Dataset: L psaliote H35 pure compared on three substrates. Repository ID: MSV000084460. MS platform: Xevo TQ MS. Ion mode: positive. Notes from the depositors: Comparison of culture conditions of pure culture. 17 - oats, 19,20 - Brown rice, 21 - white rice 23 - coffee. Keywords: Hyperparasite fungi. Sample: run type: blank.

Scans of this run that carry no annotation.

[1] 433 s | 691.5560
strong (>30%): 691.5493
weak (<5%): 653.4601 551.3856 443.2457 410.3112 410.2870 407.2749 382.2404 377.3164 339.2877 285.0930 184.1228 169.0281 136.9874

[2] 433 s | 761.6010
strong (>30%): 355.0633 184.0739
medium (5-30%): 502.4011 498.3829 498.3646 401.9895 356.0730 341.0138 283.0559 281.0521 266.9987 207.0248 143.0463 124.9962

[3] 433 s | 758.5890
strong (>30%): 184.0736
medium (5-30%): 758.5817 719.5346 355.0704 281.0512 185.0755 86.0956
weak (<5%): 741.5711 671.5198 429.0921 415.0417 341.0257 207.0343 125.0014

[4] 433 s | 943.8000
strong (>30%): 941.7412 902.5659 689.5170 687.4979 664.4771 660.4846 647.5272 647.4919 615.4909 613.4711 581.1505 470.3492 372.3065 131.0938

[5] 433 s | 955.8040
strong (>30%): 953.7401 881.5296 701.4857 674.5108 671.4767 659.5166 617.5010 599.5040 489.2831 447.0945 353.2290 328.9711 313.2215 265.1097

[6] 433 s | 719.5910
strong (>30%): 703.5070 671.5606 620.5283 577.5013 576.4927 431.0833 357.0687 356.0716 352.9911 341.0147 314.0868 302.1422 188.1445 167.1151

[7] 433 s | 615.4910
strong (>30%): 615.4962
medium (5-30%): 358.0690 357.0685 356.0721 355.0693 284.0498 283.0497 282.0526 281.0516 223.0639
weak (<5%): 359.0627 224.0618 209.0313 207.0326

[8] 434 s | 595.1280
strong (>30%): 355.0692 281.0519 207.0346
medium (5-30%): 500.4060 357.0748 356.0690 341.0155 283.0431 282.0546 264.1027 225.0408 223.0603 208.0355
weak (<5%): 523.4496

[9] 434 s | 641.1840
strong (>30%): 639.5075 602.5165 355.0755 281.0455 267.0024 237.0780
medium (5-30%): 603.4317 599.4592 537.9659 356.0706 355.0593 313.2654 185.0670 177.1102

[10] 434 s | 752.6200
strong (>30%): 572.5400 262.2532
medium (5-30%): 615.4822 591.5403 590.5539 575.5638 574.5552 573.5475 560.5364 328.3209 310.3092 263.2646 263.2494 245.2207

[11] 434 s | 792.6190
strong (>30%): 377.3212 311.0978 301.1375
medium (5-30%): 751.4498 735.4806 671.4291 378.3264 357.0847 355.0688 342.0225 267.9987 252.1905 251.1670 197.0777

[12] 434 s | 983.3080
strong (>30%): 356.0695 355.0698 341.0183
medium (5-30%): 431.0910 429.0884 371.1007 357.0715 343.0153 342.0182 282.0527 281.0534 268.0009 266.9998 223.0613

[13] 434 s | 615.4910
strong (>30%): 615.4968
weak (<5%): 599.5060 577.4170 358.0719 357.0724 356.0718 355.0619 339.2899 283.0470 281.0560 262.2538 247.2109 223.0680 207.0357

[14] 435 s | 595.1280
strong (>30%): 356.0644 281.0521 223.0670
medium (5-30%): 417.0416 358.0688 355.0603 283.0312 243.1637 208.0290 207.0329 177.0873 173.1327 147.0681 81.0708

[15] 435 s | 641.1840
strong (>30%): 603.5192 355.0846 355.0684 237.0759 133.0964
medium (5-30%): 639.5001 622.6135 602.4993 430.1042 356.0781 327.9770 267.0015 263.2430 148.0790

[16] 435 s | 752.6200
strong (>30%): 572.5406 263.2555 262.2528
medium (5-30%): 590.5571 575.5630 574.5588 573.5439 560.5483 280.2620
weak (<5%): 591.5613 576.5629 560.5237 264.2606 161.1350

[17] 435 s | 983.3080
strong (>30%): 356.0733 355.0720 341.0186 281.0528
medium (5-30%): 432.0841 430.0928 429.0916 357.0703 343.0115 342.0161 268.0000 266.9966 223.0616 207.0290

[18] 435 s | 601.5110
strong (>30%): 601.5179
weak (<5%): 599.5274 585.9871 585.4880 583.5532 582.5499 563.5430 265.2510 265.1766 149.1336 133.0876 97.0984 93.0681 81.0690

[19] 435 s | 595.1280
strong (>30%): 593.5101 490.0171 485.3334 400.9752 358.1631 341.0163 321.2773 284.2025 283.0401 277.2172 267.0093 251.1420 207.0324 133.0987

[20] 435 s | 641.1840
strong (>30%): 639.6374 639.4875 602.5135 598.5591 576.5223 400.9877 341.0106 300.2740 284.2708 281.0454 221.1316 161.0998 133.0817 89.0567

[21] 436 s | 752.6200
strong (>30%): 572.5372 262.2538
medium (5-30%): 752.6308 591.5522 590.5641 590.5388 575.5538 574.5574 573.5404 560.5430 328.3205 263.2581
weak (<5%): 280.2615 201.0931

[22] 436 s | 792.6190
strong (>30%): 612.5267 603.5483 418.2658 357.0697 356.0606 336.2829 313.0947 301.1422 145.1005

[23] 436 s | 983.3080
strong (>30%): 355.0700 341.0196
medium (5-30%): 431.0906 430.0875 429.0854 371.1039 357.0680 356.0689 343.0152 342.0172 283.0468 282.0497 281.0504 266.9984

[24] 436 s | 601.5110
strong (>30%): 601.5184
medium (5-30%): 582.5487 283.2869
weak (<5%): 583.5377 562.5583 562.5237 527.4771 321.2875 282.2778 276.2866 263.2423 247.2444 149.1337 95.0848

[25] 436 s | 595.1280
strong (>30%): 511.3677 485.3239 434.0680 429.0789 356.0627 341.0336 337.2858 300.2386 299.1898 284.2803 282.0560 281.0518 243.2077 181.0995

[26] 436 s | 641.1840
strong (>30%): 639.4806 586.5723 575.5004 571.3181 536.9941 507.4334 445.1912 355.0712 341.1730 313.2708 268.9877 259.1228 231.0336 223.0823

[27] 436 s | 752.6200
strong (>30%): 574.5528 573.5432 572.5406 262.2530
medium (5-30%): 590.5499 328.3192 280.2615 263.2605 263.2462 69.0665
weak (<5%): 591.5591 575.5602 561.5359 107.0864

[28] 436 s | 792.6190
strong (>30%): 750.6381 493.4036 415.0458 335.1455 314.2198 301.1810 301.1463 297.0385 281.0491 268.0029 251.1897 224.0840 219.0773 199.1455

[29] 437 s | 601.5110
strong (>30%): 601.5196
medium (5-30%): 583.5535 582.5428 265.2571
weak (<5%): 598.3912 584.5633 562.5493 562.5212 546.4957 545.4962 320.2597 282.2791 252.2695 133.1045

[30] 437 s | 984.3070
strong (>30%): 429.0912 357.0688 356.0711 355.0707 341.0170
medium (5-30%): 430.0888 343.0157 342.0201 283.0335 282.0524 281.0513 267.9952 267.0059 207.0306

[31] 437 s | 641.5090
strong (>30%): 641.5123
weak (<5%): 622.5806 613.9777 601.3141 588.5846 544.2879 537.2993 461.9595 313.2778 279.1696 262.2459 245.2129 222.0922 202.0775

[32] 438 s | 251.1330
strong (>30%): 224.1562 223.1444 209.1323 195.1162 193.9895 192.9791 157.1054
medium (5-30%): 237.1668 197.1312 190.9984 173.1371 169.1041 145.1039 143.0764

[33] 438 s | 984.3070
strong (>30%): 357.0679 356.0703 355.0687 341.0161
medium (5-30%): 431.0912 430.0867 429.0875 358.0677 343.0134 342.0215 282.0468 281.0524 268.0027 266.9982

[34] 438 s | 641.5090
strong (>30%): 641.5120
weak (<5%): 625.0199 624.0350 603.5223 591.4801 555.3278 505.1120 356.0720 343.2272 341.0209 279.1650 199.1559 135.1183 131.0867

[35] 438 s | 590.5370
strong (>30%): 263.2574 262.2526
medium (5-30%): 572.5373 536.3301 535.3326 415.0403 400.9844 337.2664 335.2596 328.3169 313.2769 281.0516 245.2264 207.0349

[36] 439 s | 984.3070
strong (>30%): 357.0698 356.0694 355.0683 341.0123 281.0511 266.9991
medium (5-30%): 430.0833 429.0814 358.0642 343.0168 341.0305 283.0445 282.0484 207.0326

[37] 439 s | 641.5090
strong (>30%): 641.5117
weak (<5%): 601.4284 535.9622 355.0358 344.0072 313.2561 311.2015 306.1964 224.0683 167.0311 163.1492 149.0526 119.0882 95.0864

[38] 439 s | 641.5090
strong (>30%): 641.5096
weak (<5%): 603.4933 574.3619 559.3463 552.3962 549.4890 532.4658 516.3652 437.4234 417.1722 416.0327 388.1844 339.1875 81.0711

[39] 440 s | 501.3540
strong (>30%): 462.3220 415.0359 400.9903 341.0160 326.9626 282.0553 281.0588 281.0421 264.2868 239.1068 150.0456 149.0425 147.0637
medium (5-30%): 342.0117

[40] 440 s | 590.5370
strong (>30%): 262.2547
medium (5-30%): 590.5355 572.5378 535.3238 415.0306 341.0187 337.2706 313.2911 281.0543 261.2290 261.2166 237.0758 233.1528 213.0661

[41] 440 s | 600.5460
strong (>30%): 583.5476 582.5455 282.2785
medium (5-30%): 584.5452 564.5338 300.2896 265.2509 264.2676
weak (<5%): 565.5696 565.5298 562.5322 546.5250 283.2861 252.2722

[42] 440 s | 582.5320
strong (>30%): 565.5296 282.2806
medium (5-30%): 564.5422 564.5150 371.2317 358.0788 307.1918 301.2141 300.2972 300.2779 283.2834 265.2632 264.2678 252.2738

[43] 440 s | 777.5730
strong (>30%): 663.4598 521.2983 516.4287 515.4319 515.4144 377.3255 355.0659
medium (5-30%): 522.3215 521.3256 356.0683 342.2042 302.1759 269.9944 160.0761

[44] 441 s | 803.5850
strong (>30%): 524.3210 523.3224 521.3067
medium (5-30%): 786.6191 687.4724 632.5036 604.4783 523.3410 522.3129 401.2805 355.0640 341.0227 324.9887 259.0617

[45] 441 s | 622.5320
strong (>30%): 622.5380
weak (<5%): 583.4790 580.5176 575.4848 534.9695 407.3316 355.0731 342.3016 307.1900 285.2451 269.1086 269.0363 175.0817 165.0870

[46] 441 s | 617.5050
strong (>30%): 617.4982 579.5198 578.5076
medium (5-30%): 601.5067 599.4995 599.3518 476.9785 265.2483 262.2625 262.2473 177.1727 135.1216 131.0863 95.0943

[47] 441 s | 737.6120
strong (>30%): 676.4342 599.5139 500.3943 481.3536 475.3851 474.3749 400.1373
medium (5-30%): 697.5565 597.4837 539.4387 474.3538 341.0240 281.0403 184.0690

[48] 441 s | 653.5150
strong (>30%): 636.5992 575.4965 475.0005 461.9446 460.9441 415.0338 355.0637 341.0199 283.2626 281.1827 281.1497 281.0505 277.1573 163.1130

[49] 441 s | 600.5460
strong (>30%): 583.5515 582.5464 282.2794
medium (5-30%): 584.5488 565.5369 564.5330 546.5239 300.2899 283.2787 265.2557 264.2692
weak (<5%): 600.5384 584.5704 562.5400

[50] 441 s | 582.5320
strong (>30%): 300.2865 282.2784 265.2462
medium (5-30%): 565.5602 564.5338 371.2195 335.2683 324.2875 301.2920 301.2176 284.2906 283.2811 264.2687 252.2714

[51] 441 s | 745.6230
strong (>30%): 745.6148
medium (5-30%): 465.3813 465.3581
weak (<5%): 707.5364 490.6844 466.3651 465.2854 455.2415 415.0335 370.1892 319.2211 317.2122 291.2188 184.0731

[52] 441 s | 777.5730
strong (>30%): 515.4197
medium (5-30%): 748.5876 522.3165 521.3087 516.4389 516.4176 497.3130 479.3792 357.0583 356.0735 355.0741 313.2734 160.0741 149.0450

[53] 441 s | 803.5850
strong (>30%): 524.3322 523.3254 521.3049 355.0689
medium (5-30%): 691.1230 549.0284 522.3157 474.9986 426.2340 424.2662 376.2321 356.0739 339.2813 265.3126

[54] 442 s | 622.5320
strong (>30%): 622.5389
weak (<5%): 592.3651 569.4044 534.9648 460.9444 371.2214 360.2932 324.0178 311.2690 309.1899 308.3015 279.2303 250.2196 221.0836

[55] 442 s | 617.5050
strong (>30%): 617.5135 578.5154
medium (5-30%): 615.4955 601.5237 579.5213 577.4149 545.4780 338.2977 262.2543 201.1489 189.1638 185.0985 123.1169 95.0819

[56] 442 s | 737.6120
strong (>30%): 699.4388 682.2957 633.4581 599.5007 500.3937 480.3685 474.3791 377.3182 364.1521 328.2366 323.2746 301.1612 233.1120 207.0379

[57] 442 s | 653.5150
strong (>30%): 541.3839 475.0046 415.0335 375.3000 355.0668 341.0173 313.2721 309.1853 300.2948 282.2749 281.0486 280.2564 277.1606 73.0474

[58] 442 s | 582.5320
strong (>30%): 565.5366 564.5366 564.5109 300.2916 283.2767 282.2828 264.2699
medium (5-30%): 508.4073 402.9678 341.0135 301.2911 283.2951 282.2670 133.0831

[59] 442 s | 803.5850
strong (>30%): 522.3123 521.3096 401.2669 282.0484 149.0984 124.0418
medium (5-30%): 789.6591 698.5788 640.5886 523.3208 487.3391 400.9905 175.1605 135.1170

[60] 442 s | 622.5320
strong (>30%): 622.5391
weak (<5%): 513.3489 411.2916 367.2911 341.0179 339.3470 320.1352 307.2420 300.2975 248.0837 223.0762 197.1365 136.0775 133.0861

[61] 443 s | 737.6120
strong (>30%): 702.5692 695.4557 481.3561 474.3786 474.2499 360.2101 317.1734 287.1062
medium (5-30%): 595.4769 518.0798 376.3136 326.9701 263.1339 145.0981

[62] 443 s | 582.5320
strong (>30%): 564.5296 300.2879 282.2791
medium (5-30%): 565.5510 544.5314 475.9978 418.1156 371.2366 302.2129 283.2834 265.2620 264.2731 177.1134 89.0614

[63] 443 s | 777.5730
strong (>30%): 515.4267 357.0743 355.0688 341.0164 281.0450
medium (5-30%): 497.4076 497.3069 372.1158 356.0696 342.0104 281.0602 266.9961 207.0334 160.0768

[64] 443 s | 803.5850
strong (>30%): 524.3326 523.3318 523.2986 521.3119 355.0578 281.0526
medium (5-30%): 599.4950 590.5232 506.3439 265.2595 237.0856 225.1777 223.1428 149.1318

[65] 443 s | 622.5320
strong (>30%): 622.5392
medium (5-30%): 534.9547 284.1962 131.0901
weak (<5%): 592.4442 591.4415 534.1126 491.0568 476.0161 386.0849 311.2614 237.1277 149.1301 147.0662

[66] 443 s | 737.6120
strong (>30%): 632.5142 549.4670 498.3784 481.3654 480.3601 475.3785 474.3864 474.3641 457.3744 456.3705 412.3720 162.0553
medium (5-30%): 475.0053 281.0504

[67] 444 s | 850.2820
strong (>30%): 356.0703 355.0706 341.0184 281.0512
medium (5-30%): 430.0883 429.0893 371.1003 357.0678 343.0177 342.0186 282.0523 266.9987 223.0636 207.0326

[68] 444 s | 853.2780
strong (>30%): 357.0683 356.0709 355.0703 343.0165 341.0176 281.0520
medium (5-30%): 431.0887 429.0905 358.0688 342.0176 283.0490 282.0508 268.9977 266.9987

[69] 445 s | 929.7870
strong (>30%): 927.7038 913.2511 879.7508 878.7384 619.5292 617.5134 616.5031 615.4871 613.4814 606.3682 601.5176 600.5118 599.4966 313.2214

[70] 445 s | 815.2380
strong (>30%): 356.0704 355.0688 281.0521 221.0847
medium (5-30%): 415.0434 400.9793 357.0656 341.0199 283.0490 282.0520 266.9963 222.0831 147.0621 73.0460

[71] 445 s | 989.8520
strong (>30%): 988.2125 601.5300 489.3590 394.3589 355.0780 343.0190 295.1787 284.0636
medium (5-30%): 673.5186 644.9831 615.5018 599.4987 360.0626 356.0717

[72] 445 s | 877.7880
strong (>30%): 781.6767 651.3842 625.5146 599.4697 597.4784 596.9979 595.4676 523.3685 511.3745 355.2792 341.0133 266.9999 195.1131 95.0802

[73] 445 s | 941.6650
strong (>30%): 687.3819 686.3663 685.4554 661.5108 661.4466 659.3686 613.4560 595.9344 594.4956 593.5154 576.4894 361.2176 357.0612 167.0934

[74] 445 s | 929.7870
strong (>30%): 613.4952 599.5040 491.4143 337.2720
medium (5-30%): 651.5078 619.5239 615.4880 614.4670 600.5045 597.4732 372.0942 313.2179 309.0988 277.2137

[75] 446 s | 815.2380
strong (>30%): 355.0710 281.0505 221.0877
medium (5-30%): 431.0809 416.0408 415.0462 357.0701 356.0687 342.0122 341.0168 283.0465 268.0002 266.9977 73.0455

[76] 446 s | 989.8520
strong (>30%): 988.2336 964.6464 932.7090 732.5491 673.5369 615.5056 601.5266 493.3804 358.0639 357.0593 356.0788 344.0149 340.2522 339.2880

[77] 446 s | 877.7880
strong (>30%): 601.5150 597.4788 543.1273 430.0862
medium (5-30%): 599.5090 596.4744 595.4589 510.2858 415.0449 355.0671 250.1139 211.1486 185.1315 109.1002

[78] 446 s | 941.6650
strong (>30%): 939.8002 939.7394 685.4003 685.3764 660.3483 659.3738 600.5079 574.4908 419.2015 314.2729 281.0560 277.2238 173.1330 158.0724

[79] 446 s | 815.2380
strong (>30%): 356.0621 355.0683 341.0175 281.0507 266.9984 221.0858
medium (5-30%): 813.6217 357.0656 342.0263 326.9626 282.0486 207.0356 147.0672 73.0484

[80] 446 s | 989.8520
strong (>30%): 988.2136 753.6144 673.5122 629.5175 602.5043 589.4773 507.3460 472.9582 419.0306 357.0663 355.1695 339.2943 268.0055 257.1906

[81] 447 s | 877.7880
strong (>30%): 778.6005 613.4736 601.5340 597.4728 595.4567 523.4503 475.0067 433.0775 355.0752 339.2109 266.1560 255.0856 171.1149 81.0691

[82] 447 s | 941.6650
strong (>30%): 686.3908 685.4981 685.3866 602.5444 402.9861 281.0582 279.2392 205.1553
medium (5-30%): 939.7031 685.3552 635.5049 594.4844 356.0655 97.1015

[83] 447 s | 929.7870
strong (>30%): 877.7566 649.4888 617.5171 617.4926 615.5058 613.4834 601.5156 599.5099 599.4827 357.0657 353.2117 337.2679 281.0441 266.9934

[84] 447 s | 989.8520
strong (>30%): 988.2211 987.7387 884.5576 673.5347 659.5142 601.5245 431.0866 357.0743 218.0865
medium (5-30%): 970.7389 709.2600 369.3373 358.0662 315.2227

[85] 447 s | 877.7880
strong (>30%): 602.5261 600.4990 599.5074 597.4772 596.4794 521.4099 183.1152
medium (5-30%): 598.4861 597.5069 595.4791 522.4485 467.3947 430.0826 339.2860

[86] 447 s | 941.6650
strong (>30%): 939.7308 685.3642 615.4849 614.4715 593.5194 377.3205 357.0672 355.0685 341.0204 269.2207 267.0054 151.1322 121.1025
medium (5-30%): 685.4802

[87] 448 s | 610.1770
strong (>30%): 356.0708 355.0696 221.0848
medium (5-30%): 415.0380 401.9782 400.9833 357.0664 283.0459 282.0499 281.0505 266.9991 222.0848
weak (<5%): 358.0691 147.0657

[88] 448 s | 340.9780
strong (>30%): 301.0738
medium (5-30%): 339.2820 302.0743 283.0511 248.2488 147.1214
weak (<5%): 305.3084 300.2093 298.9196 281.1897 229.2142 218.8905 107.0826 83.0852

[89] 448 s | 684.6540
strong (>30%): 684.6519
medium (5-30%): 667.6371 666.6443 624.6360 355.0705 281.0515
weak (<5%): 429.0919 426.3903 356.0715 280.2593 266.9987 223.0667 207.0292 73.0458

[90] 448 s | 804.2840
strong (>30%): 804.2753 677.1937 601.4841 505.3800 468.0911 417.0440 416.0483 415.0315 400.9875 283.0511 282.0390 281.0482 237.0828 221.0860

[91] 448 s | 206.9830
strong (>30%): 126.9605 124.9644 117.9598 115.9631 100.9566 98.9607
medium (5-30%): 165.1145 148.0905 144.9615 140.9820 124.0868 99.9475 97.9521 83.0643
